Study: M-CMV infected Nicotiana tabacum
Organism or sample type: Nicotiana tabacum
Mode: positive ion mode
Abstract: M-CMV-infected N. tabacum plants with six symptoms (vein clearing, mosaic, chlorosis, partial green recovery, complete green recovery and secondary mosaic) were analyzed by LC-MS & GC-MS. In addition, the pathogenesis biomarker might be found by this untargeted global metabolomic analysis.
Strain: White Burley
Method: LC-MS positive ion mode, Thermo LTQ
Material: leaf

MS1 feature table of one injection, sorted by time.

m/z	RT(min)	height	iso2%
617.7	6.15	1.9e4	-
95.6	6.15	1.6e4	-
583.5	6.15	1.5e4	-
536.2	6.15	1.4e4	-
568.7	6.16	7.5e4	-
439.6	6.16	6.3e4	-
551.7	6.16	5.7e4	-
441.6	6.16	3.5e4	-
721.8	6.16	3.2e4	-
943.8	6.16	2.7e4	-
644.1	6.16	2.6e4	-
809.8	6.16	2.3e4	-
902.7	6.16	2.3e4	-
442.7	6.16	2.2e4	-
822.0	6.16	2.1e4	-
783.8	6.16	2.1e4	-
606.9	6.16	2.1e4	-
822.8	6.16	2.1e4	-
736.3	6.16	1.9e4	-
567.6	6.16	1.7e4	-
978.7	6.16	1.5e4	-
613.7	6.16	6.5e4	-
628.5	6.16	5.9e4	-
551.6	6.16	5.5e4	-
592.8	6.16	4.5e4	-
856.7	6.16	3.2e4	-
980.3	6.16	3.1e4	-
616.7	6.16	2.4e4	-
627.7	6.16	2.2e4	-
392.3	6.16	1.7e4	-
648.6	6.16	1.6e4	-
908.2	6.17	3.8e4	-
906.0	6.17	3.7e4	-
578.1	6.17	3.4e4	-
666.7	6.17	2.4e4	-
834.6	6.17	2.2e4	-
687.7	6.17	1.8e4	-
862.0	6.17	1.7e4	-
882.0	6.18	5.5e4	-
891.5	6.18	4.7e4	-
907.4	6.18	3.8e4	-
688.6	6.18	3.7e4	-
835.8	6.18	2.4e4	-
823.8	6.18	2.2e4	-
861.6	6.18	1.7e4	-
578.7	6.18	1.6e4	-
650.7	6.18	1.6e4	-
787.6	6.18	1.4e4	-
988.9	6.18	1.4e4	-
916.5	6.19	4.5e4	-
836.7	6.19	2.4e4	-
983.2	6.19	2.4e4	-
660.4	6.19	2.2e4	-
940.7	6.19	2.0e4	-
842.0	6.19	2.0e4	-
651.9	6.19	1.7e4	-
670.5	6.19	1.7e4	-
984.1	6.19	1.7e4	-
930.8	6.19	1.6e4	-
444.4	6.19	1.4e4	-
634.0	6.19	6.1e4	-
563.4	6.19	4.1e4	-
639.9	6.19	3.9e4	-
998.8	6.19	1.6e4	-
615.7	6.20	5.8e4	-
548.8	6.20	4.1e4	-
624.0	6.20	3.2e4	-
670.1	6.20	3.0e4	-
693.8	6.20	2.4e4	-
814.5	6.20	2.3e4	-
852.8	6.20	2.1e4	-
794.7	6.20	2.1e4	-
668.5	6.20	1.9e4	-
658.5	6.20	1.8e4	-
647.7	6.20	1.7e4	-
534.1	6.21	4.1e4	-
880.9	6.21	3.5e4	-
892.5	6.21	2.6e4	-
939.8	6.21	1.9e4	-
931.2	6.22	4.7e4	-
815.8	6.22	3.4e4	-
751.3	6.22	1.5e4	-
618.9	6.22	1.5e4	-
409.2	6.22	8.3e4	-
890.6	6.22	7.7e4	-
800.6	6.22	7.4e4	-
519.6	6.22	4.7e4	-
624.4	6.22	4.6e4	-
504.7	6.22	3.7e4	-
826.5	6.22	3.3e4	-
906.7	6.22	3.3e4	-
644.4	6.22	2.5e4	-
626.5	6.22	2.2e4	-
686.5	6.22	2.0e4	-
947.9	6.22	1.9e4	-
669.7	6.22	1.6e4	-
925.0	6.22	1.4e4	-
725.9	6.23	6.2e4	-
925.7	6.23	5.3e4	-
799.6	6.23	4.9e4	-
